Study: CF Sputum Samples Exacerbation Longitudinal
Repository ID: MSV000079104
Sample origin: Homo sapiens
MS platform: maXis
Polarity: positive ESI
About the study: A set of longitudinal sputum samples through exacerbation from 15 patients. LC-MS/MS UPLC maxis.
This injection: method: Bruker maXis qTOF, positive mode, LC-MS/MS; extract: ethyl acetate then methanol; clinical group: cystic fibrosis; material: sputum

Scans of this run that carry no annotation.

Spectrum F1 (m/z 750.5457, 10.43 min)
m/z | 184.0757 | 353.0927 | 362.9322 | 481.5272 | 492.2889 | 709.3972 | 711.3865 | 746.5090 | 747.5023 | 750.5499
RelativeIntensity | 386 | 281 | 295 | 281 | 286 | 463 | 286 | 445 | 377 | 999

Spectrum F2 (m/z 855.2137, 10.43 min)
m/z | 135.0027 | 158.9613 | 184.0735 | 226.9554 | 362.9254 | 448.9576 | 472.8914 | 514.8922 | 789.5609 | 855.2143
RelativeIntensity | 389 | 605 | 454 | 999 | 550 | 414 | 550 | 444 | 459 | 888

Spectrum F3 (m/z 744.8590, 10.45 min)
m/z | 184.0760 | 200.9550 | 226.9542 | 265.9622 | 270.9816 | 336.9366 | 401.9420 | 404.9189 | 472.9225 | 473.9740
RelativeIntensity | 999 | 483 | 549 | 573 | 383 | 999 | 383 | 639 | 483 | 294

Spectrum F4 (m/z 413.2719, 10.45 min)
m/z | 140.9590 | 150.1299 | 159.0140 | 164.9408 | 250.1129 | 297.2801 | 301.1584 | 304.8528 | 344.2705 | 411.2787
RelativeIntensity | 315 | 999 | 585 | 369 | 459 | 369 | 702 | 351 | 369 | 432

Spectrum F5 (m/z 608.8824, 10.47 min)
m/z | 109.1036 | 129.9850 | 200.9543 | 201.9674 | 226.9515 | 268.9510 | 270.9823 | 282.3170 | 336.9343 | 605.5452
RelativeIntensity | 345 | 318 | 999 | 331 | 826 | 445 | 340 | 618 | 295 | 359

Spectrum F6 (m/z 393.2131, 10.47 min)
m/z | 120.9873 | 121.0990 | 122.0381 | 143.0031 | 174.0920 | 200.9518 | 231.0186 | 289.2540 | 391.2396 | 393.2141
RelativeIntensity | 280 | 321 | 384 | 405 | 265 | 265 | 307 | 286 | 433 | 999

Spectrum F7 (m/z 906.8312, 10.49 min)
m/z | 107.9713 | 216.9293 | 226.9516 | 294.9422 | 362.9237 | 430.9190 | 432.9126 | 498.9074 | 566.8898 | 570.8783
RelativeIntensity | 210 | 365 | 439 | 216 | 226 | 999 | 229 | 879 | 325 | 216

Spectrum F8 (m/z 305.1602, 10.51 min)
m/z | 91.0561 | 202.1668 | 212.2401 | 213.2458 | 275.1631 | 303.1594 | 305.1585
RelativeIntensity | 245 | 145 | 587 | 290 | 175 | 123 | 999

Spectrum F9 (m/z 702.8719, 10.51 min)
m/z | 158.9671 | 184.0747 | 226.9539 | 279.2635 | 294.9424 | 339.2922 | 340.2926 | 362.9275 | 364.2664 | 430.9100
RelativeIntensity | 339 | 496 | 999 | 213 | 347 | 971 | 347 | 580 | 303 | 203

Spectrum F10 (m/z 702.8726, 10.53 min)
m/z | 184.0750 | 226.9535 | 227.9601 | 294.9408 | 339.2932 | 340.2943 | 362.9307 | 364.2606 | 430.9159 | 562.5447
RelativeIntensity | 317 | 999 | 139 | 242 | 721 | 200 | 303 | 205 | 202 | 131

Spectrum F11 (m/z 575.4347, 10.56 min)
m/z | 228.9602 | 283.1231 | 333.1705 | 351.1808 | 463.3059 | 464.3059 | 481.3290 | 503.1758 | 572.5160 | 575.4341
RelativeIntensity | 57 | 59 | 100 | 115 | 335 | 215 | 58 | 62 | 137 | 999

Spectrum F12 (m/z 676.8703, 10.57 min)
m/z | 158.9657 | 159.9691 | 200.9533 | 201.9560 | 211.0978 | 265.9644 | 266.9684 | 270.9792 | 336.9260 | 485.3193
RelativeIntensity | 516 | 432 | 999 | 425 | 400 | 528 | 522 | 909 | 844 | 464

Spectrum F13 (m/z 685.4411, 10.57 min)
m/z | 158.9645 | 199.0436 | 223.0929 | 298.9142 | 329.2609 | 361.2734 | 366.9099 | 484.8590 | 683.4327 | 685.4433
RelativeIntensity | 251 | 247 | 247 | 263 | 292 | 251 | 382 | 255 | 255 | 999

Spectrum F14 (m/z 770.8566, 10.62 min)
m/z | 158.9688 | 164.0907 | 184.0768 | 226.9555 | 228.9692 | 294.9398 | 330.2693 | 362.9319 | 430.9190 | 498.9104
RelativeIntensity | 239 | 166 | 307 | 999 | 187 | 318 | 187 | 668 | 600 | 190

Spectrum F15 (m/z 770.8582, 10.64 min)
m/z | 90.9759 | 184.0785 | 226.9527 | 281.1876 | 294.9464 | 362.9313 | 430.9226 | 446.4352 | 585.5217 | 725.4584
RelativeIntensity | 151 | 144 | 999 | 142 | 433 | 839 | 426 | 158 | 144 | 197

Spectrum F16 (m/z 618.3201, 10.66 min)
m/z | 208.9462 | 315.0618 | 317.0633 | 333.0704 | 335.0728 | 339.3585 | 521.2304 | 522.2337 | 523.2286 | 524.2332
RelativeIntensity | 80 | 238 | 152 | 264 | 133 | 90 | 999 | 356 | 377 | 140

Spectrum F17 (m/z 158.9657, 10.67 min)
m/z | 104.0474 | 115.0529 | 120.9632 | 130.0654 | 143.0626 | 144.0857 | 145.0781 | 146.0863 | 156.0764
RelativeIntensity | 439 | 317 | 385 | 432 | 331 | 331 | 999 | 722 | 425

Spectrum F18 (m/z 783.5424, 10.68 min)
m/z | 158.9636 | 184.0769 | 226.9518 | 243.9508 | 333.9432 | 514.8995 | 551.2543 | 647.5601 | 648.5770 | 649.5833
RelativeIntensity | 659 | 969 | 344 | 405 | 261 | 333 | 272 | 999 | 379 | 284

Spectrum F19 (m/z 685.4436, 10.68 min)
m/z | 146.9811 | 276.8824 | 300.9492 | 340.9258 | 344.9134 | 368.9053 | 380.9551 | 529.2780 | 682.6057 | 685.4468
RelativeIntensity | 308 | 313 | 345 | 526 | 340 | 308 | 319 | 372 | 330 | 999

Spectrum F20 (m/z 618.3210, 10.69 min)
m/z | 160.1126 | 226.9568 | 315.0630 | 344.8727 | 414.8543 | 417.2453 | 521.2286 | 523.2096 | 571.8107 | 584.3954
RelativeIntensity | 451 | 873 | 451 | 496 | 429 | 437 | 999 | 422 | 407 | 422

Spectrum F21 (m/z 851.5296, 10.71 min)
m/z | 71.8858 | 129.9974 | 158.9664 | 226.9551 | 244.9247 | 378.9181 | 447.9153 | 515.8844 | 624.8155 | 648.5927
RelativeIntensity | 234 | 213 | 819 | 999 | 255 | 223 | 319 | 223 | 294 | 213

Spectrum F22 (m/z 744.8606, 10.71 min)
m/z | 184.0695 | 226.9519 | 270.9733 | 294.9342 | 336.9317 | 404.9221 | 430.9102 | 469.9266 | 472.9140 | 634.8847
RelativeIntensity | 594 | 999 | 561 | 646 | 842 | 555 | 927 | 718 | 568 | 548

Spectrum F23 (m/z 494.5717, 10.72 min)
m/z | 150.1516 | 158.9663 | 226.9551 | 270.3198 | 315.1262 | 315.8756 | 354.8901 | 357.1444 | 466.3360 | 494.5701
RelativeIntensity | 21 | 29 | 53 | 27 | 24 | 18 | 17 | 19 | 17 | 999

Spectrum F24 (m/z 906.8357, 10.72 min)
m/z | 218.9183 | 226.9568 | 294.9434 | 362.9365 | 391.9170 | 430.9217 | 498.9107 | 499.8983 | 566.8951 | 567.9055
RelativeIntensity | 262 | 866 | 409 | 773 | 280 | 906 | 999 | 346 | 591 | 280

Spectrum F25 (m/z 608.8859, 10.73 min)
m/z | 195.0626 | 200.9553 | 226.9532 | 265.9676 | 267.2839 | 270.9825 | 282.3166 | 336.9316 | 466.8690 | 505.3120
RelativeIntensity | 204 | 999 | 428 | 367 | 256 | 535 | 386 | 564 | 221 | 250

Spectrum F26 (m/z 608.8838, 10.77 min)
m/z | 172.1203 | 200.9551 | 202.9571 | 226.9519 | 270.9740 | 278.9494 | 307.1924 | 311.9300 | 393.1867 | 540.4069
RelativeIntensity | 115 | 999 | 147 | 298 | 253 | 134 | 141 | 121 | 124 | 130

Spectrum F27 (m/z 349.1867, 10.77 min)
m/z | 126.9431 | 180.9890 | 212.0618 | 217.0993 | 237.1448 | 322.1530 | 347.4313 | 349.1866
RelativeIntensity | 22 | 137 | 189 | 159 | 63 | 152 | 55 | 999

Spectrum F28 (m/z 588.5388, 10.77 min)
m/z | 129.9883 | 134.9981 | 158.9638 | 200.9518 | 272.9260 | 282.2766 | 336.9248 | 347.2533 | 565.8159 | 588.5410
RelativeIntensity | 263 | 196 | 180 | 183 | 202 | 183 | 247 | 196 | 238 | 999

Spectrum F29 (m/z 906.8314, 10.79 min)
m/z | 158.9638 | 226.9561 | 270.9765 | 294.9409 | 362.9313 | 430.9208 | 494.5612 | 498.9057 | 566.8936 | 649.5693
RelativeIntensity | 719 | 999 | 456 | 724 | 573 | 642 | 374 | 935 | 543 | 532

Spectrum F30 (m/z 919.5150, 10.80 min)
m/z | 158.9658 | 226.9528 | 242.9385 | 243.9523 | 294.9385 | 472.9130 | 514.8904 | 647.5641 | 651.9015 | 722.4703
RelativeIntensity | 183 | 999 | 106 | 116 | 119 | 85 | 86 | 92 | 83 | 98

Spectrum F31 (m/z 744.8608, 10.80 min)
m/z | 158.9595 | 184.0774 | 226.9587 | 336.9374 | 404.9186 | 411.1092 | 469.9343 | 472.9116 | 494.5623 | 564.8033
RelativeIntensity | 688 | 556 | 999 | 939 | 933 | 437 | 668 | 476 | 490 | 450

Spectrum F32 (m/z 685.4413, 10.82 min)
m/z | 158.9673 | 190.1518 | 226.9575 | 343.2218 | 366.9126 | 434.9131 | 624.8404 | 644.2966 | 649.4292 | 685.4450
RelativeIntensity | 250 | 260 | 543 | 294 | 255 | 274 | 264 | 255 | 250 | 999

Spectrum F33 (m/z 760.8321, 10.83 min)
m/z | 150.1296 | 158.9696 | 184.0754 | 226.9557 | 265.9711 | 362.9311 | 420.8897 | 494.5721 | 495.5723 | 758.5964
RelativeIntensity | 237 | 264 | 999 | 539 | 312 | 501 | 216 | 951 | 326 | 268

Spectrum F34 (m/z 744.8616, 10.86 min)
m/z | 158.9638 | 184.0706 | 226.9529 | 401.9514 | 404.9195 | 430.9223 | 469.9267 | 472.9048 | 540.8875 | 542.9073
RelativeIntensity | 674 | 726 | 999 | 529 | 511 | 459 | 569 | 709 | 558 | 453

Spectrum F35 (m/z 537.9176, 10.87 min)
m/z | 129.9907 | 158.9656 | 197.9789 | 200.9509 | 254.2879 | 255.2822 | 286.3100 | 345.1833 | 407.1963 | 420.8753
RelativeIntensity | 361 | 421 | 314 | 999 | 481 | 268 | 305 | 273 | 314 | 319

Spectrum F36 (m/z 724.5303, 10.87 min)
m/z | 120.9699 | 164.0101 | 226.9525 | 456.8736 | 571.7917 | 583.5249 | 664.4915 | 681.4935 | 685.4400 | 724.5347
RelativeIntensity | 373 | 999 | 260 | 242 | 256 | 252 | 402 | 498 | 334 | 373

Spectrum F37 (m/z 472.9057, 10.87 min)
m/z | 135.0053 | 158.9691 | 200.9551 | 202.9968 | 226.9592 | 252.8776 | 265.9613 | 270.9741 | 430.3348 | 471.1057
RelativeIntensity | 314 | 137 | 999 | 254 | 168 | 177 | 128 | 128 | 130 | 135

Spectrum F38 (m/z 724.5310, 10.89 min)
m/z | 135.0059 | 164.0116 | 193.0969 | 226.9489 | 244.9799 | 285.0754 | 498.9348 | 592.8645 | 664.4670 | 685.4376
RelativeIntensity | 473 | 999 | 473 | 693 | 753 | 453 | 460 | 460 | 606 | 493

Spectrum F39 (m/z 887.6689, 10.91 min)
m/z | 129.9951 | 226.9557 | 265.9646 | 304.9605 | 395.8985 | 494.5681 | 495.5695 | 677.8097 | 885.5617 | 887.6670
RelativeIntensity | 127 | 301 | 220 | 134 | 121 | 999 | 288 | 130 | 154 | 331

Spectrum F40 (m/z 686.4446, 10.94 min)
m/z | 200.9559 | 226.9545 | 227.9567 | 243.9508 | 495.5753 | 545.8195 | 591.3293 | 619.5336 | 684.5617 | 686.4400
RelativeIntensity | 227 | 999 | 204 | 216 | 208 | 238 | 250 | 303 | 231 | 295

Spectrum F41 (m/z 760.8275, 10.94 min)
m/z | 184.0765 | 226.9559 | 336.9202 | 362.9289 | 420.8849 | 434.8923 | 472.9031 | 494.5751 | 495.5822 | 693.8465
RelativeIntensity | 603 | 746 | 313 | 244 | 233 | 267 | 210 | 999 | 502 | 212

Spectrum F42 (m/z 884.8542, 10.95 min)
m/z | 216.9293 | 226.9534 | 430.9603 | 474.9450 | 494.5725 | 495.5710 | 496.5782 | 527.8412 | 632.9105 | 819.5433
RelativeIntensity | 168 | 295 | 232 | 266 | 999 | 730 | 203 | 171 | 168 | 177

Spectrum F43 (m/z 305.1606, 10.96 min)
m/z | 91.0531 | 122.0535 | 136.1149 | 212.2395 | 213.2488 | 279.0059 | 305.1600
RelativeIntensity | 461 | 38 | 240 | 373 | 379 | 291 | 999

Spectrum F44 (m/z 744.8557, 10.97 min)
m/z | 129.9965 | 184.0758 | 200.9601 | 226.9554 | 265.9633 | 336.9272 | 404.9170 | 430.9130 | 494.5766 | 495.5763
RelativeIntensity | 227 | 451 | 503 | 925 | 573 | 999 | 397 | 275 | 423 | 208

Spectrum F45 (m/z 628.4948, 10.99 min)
m/z | 138.0700 | 158.9670 | 200.9580 | 218.9271 | 226.9537 | 366.9050 | 560.5074 | 561.5109 | 562.5044 | 563.5142
RelativeIntensity | 88 | 166 | 73 | 81 | 139 | 94 | 999 | 353 | 213 | 105

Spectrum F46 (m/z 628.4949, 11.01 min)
m/z | 135.0027 | 158.9695 | 226.9545 | 227.9536 | 330.8916 | 481.3465 | 560.5078 | 561.5131 | 562.5093 | 563.5034
RelativeIntensity | 83 | 90 | 182 | 82 | 87 | 79 | 999 | 344 | 109 | 91

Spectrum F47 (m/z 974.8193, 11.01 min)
m/z | 90.9778 | 200.9575 | 226.9536 | 362.9312 | 430.9156 | 498.9095 | 560.5171 | 566.8939 | 634.8817 | 757.3088
RelativeIntensity | 364 | 309 | 999 | 303 | 303 | 487 | 216 | 519 | 284 | 222

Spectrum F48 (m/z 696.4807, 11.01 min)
m/z | 200.9575 | 216.9257 | 226.9538 | 279.1954 | 362.9334 | 420.9120 | 502.8925 | 560.5059 | 560.8373 | 561.5181
RelativeIntensity | 180 | 189 | 505 | 158 | 208 | 146 | 141 | 999 | 149 | 414

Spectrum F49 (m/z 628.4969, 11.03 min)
m/z | 136.1145 | 158.9624 | 200.9490 | 218.9203 | 226.9539 | 269.2267 | 353.1975 | 560.5078 | 561.5101 | 562.5068
RelativeIntensity | 172 | 165 | 212 | 172 | 351 | 154 | 150 | 999 | 664 | 245

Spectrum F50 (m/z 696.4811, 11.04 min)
m/z | 218.9226 | 226.9552 | 294.9493 | 354.8950 | 359.8978 | 494.5711 | 495.5743 | 504.9273 | 560.5112 | 561.5166
RelativeIntensity | 416 | 759 | 330 | 307 | 344 | 434 | 479 | 366 | 999 | 899

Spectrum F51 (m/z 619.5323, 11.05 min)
m/z | 134.9981 | 158.9630 | 215.1479 | 226.9501 | 308.9144 | 327.0438 | 336.9297 | 385.9551 | 560.5027 | 619.5302
RelativeIntensity | 154 | 265 | 192 | 239 | 178 | 172 | 166 | 157 | 221 | 999

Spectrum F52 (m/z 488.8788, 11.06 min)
m/z | 129.9906 | 217.0818 | 226.9552 | 237.1173 | 240.9197 | 276.9255 | 298.9329 | 486.3458 | 486.5170 | 487.3488
RelativeIntensity | 405 | 348 | 724 | 470 | 999 | 434 | 427 | 536 | 413 | 572

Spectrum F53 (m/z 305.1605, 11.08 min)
m/z | 91.0499 | 166.0853 | 193.0305 | 198.9959 | 212.2394 | 213.2488 | 255.0533 | 290.1760 | 292.1178 | 305.1627
RelativeIntensity | 261 | 167 | 193 | 171 | 463 | 227 | 236 | 206 | 133 | 999

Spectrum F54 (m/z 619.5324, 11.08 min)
m/z | 132.9869 | 226.9556 | 283.1265 | 308.2013 | 322.1459 | 329.1201 | 584.3906 | 585.3676 | 616.1571 | 619.5398
RelativeIntensity | 171 | 415 | 166 | 166 | 155 | 168 | 157 | 166 | 290 | 999

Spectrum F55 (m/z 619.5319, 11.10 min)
m/z | 120.9851 | 144.0140 | 176.0696 | 226.9568 | 282.3100 | 291.1594 | 330.2476 | 349.9510 | 617.1412 | 619.5301
RelativeIntensity | 119 | 123 | 129 | 200 | 133 | 135 | 119 | 125 | 202 | 999

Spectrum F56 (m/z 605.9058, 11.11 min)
m/z | 129.9860 | 158.9698 | 200.9555 | 226.9513 | 265.9647 | 266.9670 | 266.9912 | 282.3176 | 336.9333 | 518.3510
RelativeIntensity | 316 | 205 | 999 | 208 | 469 | 225 | 208 | 543 | 306 | 241

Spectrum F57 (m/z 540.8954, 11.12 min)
m/z | 130.9886 | 135.0036 | 200.9527 | 226.9531 | 230.9974 | 266.2795 | 270.9786 | 282.3253 | 412.8341 | 494.5415
RelativeIntensity | 145 | 251 | 999 | 269 | 148 | 142 | 223 | 148 | 142 | 230

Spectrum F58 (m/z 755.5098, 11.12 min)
m/z | 107.0880 | 158.9679 | 175.9508 | 184.0743 | 226.9521 | 350.9308 | 361.2762 | 489.9073 | 619.5308 | 620.5276
RelativeIntensity | 301 | 459 | 306 | 464 | 473 | 349 | 306 | 325 | 999 | 760

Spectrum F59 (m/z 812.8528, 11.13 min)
m/z | 135.0119 | 150.1294 | 151.1336 | 226.9556 | 469.9209 | 472.9174 | 474.9426 | 537.9180 | 540.8901 | 616.9901
RelativeIntensity | 104 | 999 | 101 | 295 | 134 | 188 | 112 | 152 | 373 | 115

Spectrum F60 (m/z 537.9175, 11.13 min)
m/z | 123.0427 | 129.9877 | 158.9656 | 200.9532 | 254.2876 | 264.2741 | 265.9679 | 336.9248 | 437.5068 | 501.2892
RelativeIntensity | 333 | 830 | 666 | 999 | 344 | 367 | 463 | 316 | 418 | 310

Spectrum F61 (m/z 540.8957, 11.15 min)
m/z | 135.0047 | 197.9809 | 200.9536 | 211.9922 | 226.9573 | 254.2847 | 268.9688 | 300.8836 | 398.8899 | 538.5950
RelativeIntensity | 130 | 130 | 999 | 130 | 130 | 135 | 130 | 130 | 158 | 146

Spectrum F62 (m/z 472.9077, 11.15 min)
m/z | 123.0869 | 135.0039 | 140.9590 | 172.1239 | 197.9725 | 200.9580 | 207.0604 | 265.1635 | 345.2276 | 471.3301
RelativeIntensity | 407 | 925 | 400 | 488 | 385 | 999 | 385 | 422 | 437 | 807

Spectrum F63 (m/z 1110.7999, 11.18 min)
m/z | 226.9525 | 312.0635 | 472.9217 | 566.8972 | 634.8709 | 770.8720 | 825.8282 | 838.8770 | 940.1957 | 970.7195
RelativeIntensity | 852 | 503 | 511 | 689 | 999 | 542 | 581 | 488 | 519 | 472

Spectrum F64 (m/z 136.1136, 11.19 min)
m/z | 92.0561 | 94.0713 | 106.0653 | 107.0983 | 117.0697 | 120.0822 | 121.0893 | 122.0929 | 134.0984 | 136.1137
RelativeIntensity | 75 | 137 | 228 | 71 | 75 | 572 | 999 | 267 | 236 | 313

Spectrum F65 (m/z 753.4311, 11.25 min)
m/z | 94.0655 | 235.0867 | 327.9370 | 361.2697 | 412.8624 | 620.5346 | 685.4421 | 686.4440 | 687.4506 | 711.3876
RelativeIntensity | 44 | 43 | 47 | 61 | 46 | 108 | 999 | 445 | 113 | 56

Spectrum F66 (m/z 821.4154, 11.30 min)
m/z | 158.1594 | 158.9633 | 161.1121 | 226.9565 | 276.9288 | 336.9212 | 362.9278 | 502.8946 | 685.4418 | 686.4431
RelativeIntensity | 160 | 385 | 208 | 446 | 169 | 224 | 219 | 194 | 999 | 393

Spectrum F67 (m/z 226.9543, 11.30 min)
m/z | 169.0867 | 180.0905 | 183.0944 | 183.1884 | 184.2084 | 197.1082 | 211.1296 | 214.1448
RelativeIntensity | 405 | 520 | 380 | 438 | 528 | 561 | 999 | 413

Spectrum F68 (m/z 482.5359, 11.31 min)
m/z | 129.9860 | 209.0872 | 232.0664 | 254.2885 | 282.3227 | 417.9001 | 464.5251 | 465.5210 | 480.5783 | 482.5334
RelativeIntensity | 100 | 104 | 106 | 318 | 109 | 95 | 130 | 108 | 98 | 999

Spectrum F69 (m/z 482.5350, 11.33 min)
m/z | 140.1426 | 142.9603 | 226.2544 | 238.1327 | 240.2691 | 254.2843 | 258.2805 | 464.5259 | 480.5615 | 482.5338
RelativeIntensity | 75 | 69 | 111 | 68 | 72 | 74 | 113 | 128 | 79 | 999

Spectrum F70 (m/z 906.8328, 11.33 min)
m/z | 158.9739 | 226.9527 | 362.9268 | 430.9197 | 431.9279 | 498.9036 | 566.8983 | 592.8839 | 634.8879 | 732.3359
RelativeIntensity | 208 | 728 | 999 | 930 | 233 | 835 | 639 | 202 | 362 | 208

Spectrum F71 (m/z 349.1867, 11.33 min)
m/z | 147.0004 | 150.1296 | 165.0123 | 218.0417 | 240.9233 | 291.1594 | 293.1869 | 349.1867
RelativeIntensity | 161 | 161 | 126 | 170 | 167 | 126 | 101 | 999

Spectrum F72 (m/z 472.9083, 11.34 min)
m/z | 129.9914 | 132.9893 | 135.0030 | 136.1126 | 158.9714 | 200.9486 | 202.9542 | 203.0677 | 206.0507 | 471.2828
RelativeIntensity | 222 | 173 | 999 | 170 | 179 | 170 | 142 | 136 | 160 | 139

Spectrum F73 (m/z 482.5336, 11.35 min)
m/z | 147.1066 | 226.2514 | 230.2501 | 254.2890 | 255.3045 | 258.2829 | 282.3160 | 286.3257 | 464.5265 | 482.5345
RelativeIntensity | 65 | 125 | 86 | 101 | 110 | 64 | 129 | 88 | 288 | 999

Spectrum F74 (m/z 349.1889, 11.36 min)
m/z | 113.0613 | 124.9976 | 129.9837 | 174.1314 | 175.0386 | 277.1541 | 289.1491 | 307.2447 | 333.1618 | 349.1884
RelativeIntensity | 199 | 162 | 174 | 93 | 168 | 168 | 103 | 143 | 302 | 999

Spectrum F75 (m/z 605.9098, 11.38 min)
m/z | 129.9896 | 197.9865 | 200.9552 | 226.9534 | 265.9657 | 282.3222 | 313.0452 | 399.1761 | 423.8652 | 544.4441
RelativeIntensity | 352 | 184 | 999 | 716 | 427 | 187 | 178 | 169 | 193 | 171

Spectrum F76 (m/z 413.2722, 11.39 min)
m/z | 116.0546 | 144.9949 | 150.1300 | 159.0366 | 251.9796 | 333.1836 | 343.1333 | 350.1446 | 362.8564 | 371.1602
RelativeIntensity | 521 | 460 | 999 | 356 | 469 | 460 | 391 | 487 | 582 | 434

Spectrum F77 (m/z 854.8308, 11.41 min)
m/z | 136.0058 | 158.9653 | 226.9570 | 336.9348 | 362.9278 | 404.9309 | 430.9096 | 446.8960 | 540.9067 | 592.3703
RelativeIntensity | 315 | 535 | 999 | 550 | 502 | 359 | 459 | 392 | 382 | 315

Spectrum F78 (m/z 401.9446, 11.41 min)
m/z | 129.9878 | 156.9578 | 158.9618 | 198.9594 | 215.1303 | 225.0591 | 283.1332 | 303.1837 | 311.3011 | 400.3181
RelativeIntensity | 999 | 584 | 576 | 305 | 415 | 381 | 372 | 372 | 406 | 466

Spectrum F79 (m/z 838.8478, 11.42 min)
m/z | 158.9663 | 226.9548 | 294.9422 | 362.9293 | 379.9225 | 430.9200 | 431.9211 | 498.9056 | 499.9016 | 634.8682
RelativeIntensity | 205 | 693 | 274 | 808 | 133 | 999 | 125 | 340 | 165 | 123

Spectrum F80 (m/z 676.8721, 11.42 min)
m/z | 158.9720 | 200.9540 | 201.9603 | 226.9553 | 263.2032 | 265.9660 | 270.9788 | 289.1626 | 336.9377 | 436.9866
RelativeIntensity | 370 | 899 | 497 | 931 | 287 | 739 | 999 | 324 | 465 | 287

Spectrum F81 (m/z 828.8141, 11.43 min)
m/z | 226.9519 | 227.9585 | 265.9662 | 294.9401 | 354.8926 | 362.9300 | 420.8950 | 421.8885 | 430.9147 | 828.8105
RelativeIntensity | 999 | 301 | 301 | 405 | 310 | 347 | 425 | 310 | 665 | 264

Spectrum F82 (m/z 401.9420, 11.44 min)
m/z | 90.9740 | 129.9887 | 209.0757 | 228.9120 | 262.1195 | 265.9646 | 267.1148 | 283.2656 | 362.9360 | 399.2875
RelativeIntensity | 369 | 999 | 398 | 304 | 427 | 297 | 319 | 528 | 319 | 275

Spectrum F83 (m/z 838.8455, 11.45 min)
m/z | 158.9659 | 226.9527 | 294.9454 | 362.9279 | 374.9811 | 430.9191 | 434.9131 | 498.9092 | 499.9266 | 566.9055
RelativeIntensity | 205 | 736 | 149 | 629 | 118 | 999 | 95 | 221 | 108 | 146

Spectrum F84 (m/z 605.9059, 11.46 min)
m/z | 158.9654 | 200.9560 | 226.9533 | 265.9645 | 282.3167 | 323.1504 | 336.9250 | 404.9173 | 469.9296 | 541.0502
RelativeIntensity | 444 | 641 | 712 | 999 | 295 | 248 | 763 | 590 | 283 | 263

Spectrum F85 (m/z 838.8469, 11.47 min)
m/z | 158.9632 | 173.0799 | 175.1229 | 226.9538 | 362.9317 | 430.9206 | 431.9222 | 432.9273 | 498.9078 | 566.8953
RelativeIntensity | 216 | 139 | 156 | 943 | 702 | 999 | 172 | 175 | 723 | 208

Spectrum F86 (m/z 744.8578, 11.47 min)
m/z | 158.9687 | 160.9700 | 200.9524 | 226.9513 | 266.0100 | 270.9824 | 336.9332 | 362.9307 | 404.9174 | 437.1946
RelativeIntensity | 338 | 158 | 289 | 606 | 165 | 260 | 999 | 199 | 283 | 230

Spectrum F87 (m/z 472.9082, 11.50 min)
m/z | 135.0032 | 154.0566 | 158.9653 | 172.1177 | 184.8894 | 184.9841 | 198.9594 | 200.9541 | 312.8903 | 471.3320
RelativeIntensity | 999 | 310 | 310 | 288 | 277 | 327 | 339 | 429 | 282 | 395

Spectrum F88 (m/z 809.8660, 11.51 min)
m/z | 150.1294 | 158.9623 | 184.0829 | 226.9544 | 294.9411 | 336.9325 | 404.9228 | 430.9213 | 540.8911 | 807.5621
RelativeIntensity | 999 | 199 | 200 | 207 | 152 | 166 | 147 | 128 | 138 | 129

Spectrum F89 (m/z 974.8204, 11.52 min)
m/z | 131.9836 | 226.9542 | 362.9341 | 430.9211 | 431.9242 | 498.9036 | 566.9009 | 634.8844 | 638.8273 | 702.8674
RelativeIntensity | 247 | 999 | 415 | 938 | 258 | 422 | 759 | 419 | 251 | 294

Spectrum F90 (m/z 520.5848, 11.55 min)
m/z | 135.0004 | 158.9627 | 200.9575 | 223.1048 | 249.1884 | 267.9709 | 320.2341 | 334.1942 | 371.1027 | 520.5869
RelativeIntensity | 136 | 143 | 260 | 148 | 172 | 150 | 170 | 153 | 138 | 999

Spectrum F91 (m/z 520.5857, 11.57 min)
m/z | 135.0076 | 200.9581 | 229.0445 | 249.1130 | 268.9492 | 298.9225 | 356.8950 | 518.3691 | 518.5956 | 520.5867
RelativeIntensity | 121 | 130 | 124 | 121 | 111 | 105 | 128 | 153 | 117 | 999

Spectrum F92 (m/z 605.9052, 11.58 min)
m/z | 129.9899 | 158.9669 | 200.9546 | 226.9520 | 265.9658 | 282.3179 | 283.3222 | 336.9300 | 435.2327 | 603.6075
RelativeIntensity | 544 | 433 | 999 | 947 | 962 | 314 | 333 | 292 | 226 | 233

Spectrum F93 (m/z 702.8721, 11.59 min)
m/z | 155.0066 | 158.9671 | 226.9539 | 294.9401 | 312.2745 | 312.3027 | 339.2934 | 362.9290 | 363.9365 | 430.9242
RelativeIntensity | 61 | 285 | 999 | 142 | 68 | 63 | 123 | 342 | 92 | 250

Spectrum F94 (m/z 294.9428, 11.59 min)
m/z | 90.9783 | 158.9698 | 181.0827 | 207.0089 | 236.1315 | 274.2494 | 278.1788 | 280.1173
RelativeIntensity | 523 | 999 | 297 | 328 | 382 | 47 | 336 | 320

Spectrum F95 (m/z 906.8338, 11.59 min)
m/z | 158.9642 | 226.9542 | 242.9230 | 362.9297 | 404.9184 | 430.9227 | 431.9282 | 498.9099 | 499.9069 | 566.8965
RelativeIntensity | 242 | 457 | 139 | 470 | 154 | 999 | 253 | 626 | 159 | 221

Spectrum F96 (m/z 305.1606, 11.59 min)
m/z | 91.0641 | 136.1126 | 150.0077 | 150.1272 | 212.2353 | 214.2526 | 275.1532 | 288.1415 | 291.1729 | 305.1613
RelativeIntensity | 239 | 199 | 159 | 295 | 283 | 243 | 235 | 215 | 167 | 999

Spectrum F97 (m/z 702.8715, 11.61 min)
m/z | 158.9651 | 184.0758 | 226.9549 | 227.9606 | 265.2607 | 294.9410 | 339.2921 | 340.2940 | 362.9312 | 430.9267
RelativeIntensity | 238 | 113 | 999 | 70 | 83 | 106 | 133 | 64 | 355 | 117

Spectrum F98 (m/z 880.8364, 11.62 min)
m/z | 217.1176 | 226.9539 | 430.9113 | 469.9173 | 498.9013 | 540.8906 | 608.8718 | 673.9175 | 674.9024 | 676.8464
RelativeIntensity | 294 | 999 | 556 | 308 | 495 | 616 | 420 | 290 | 285 | 378

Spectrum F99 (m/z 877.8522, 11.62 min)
m/z | 217.1057 | 226.9533 | 265.9704 | 336.9305 | 362.9256 | 469.9341 | 472.9066 | 537.9199 | 540.9243 | 568.8925
RelativeIntensity | 277 | 999 | 553 | 289 | 393 | 719 | 280 | 274 | 363 | 243

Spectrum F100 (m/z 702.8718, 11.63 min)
m/z | 158.9637 | 184.0757 | 226.8751 | 226.9530 | 294.9427 | 362.9304 | 430.9270 | 519.8699 | 530.5241 | 566.9138
RelativeIntensity | 96 | 80 | 37 | 999 | 157 | 323 | 87 | 51 | 42 | 42
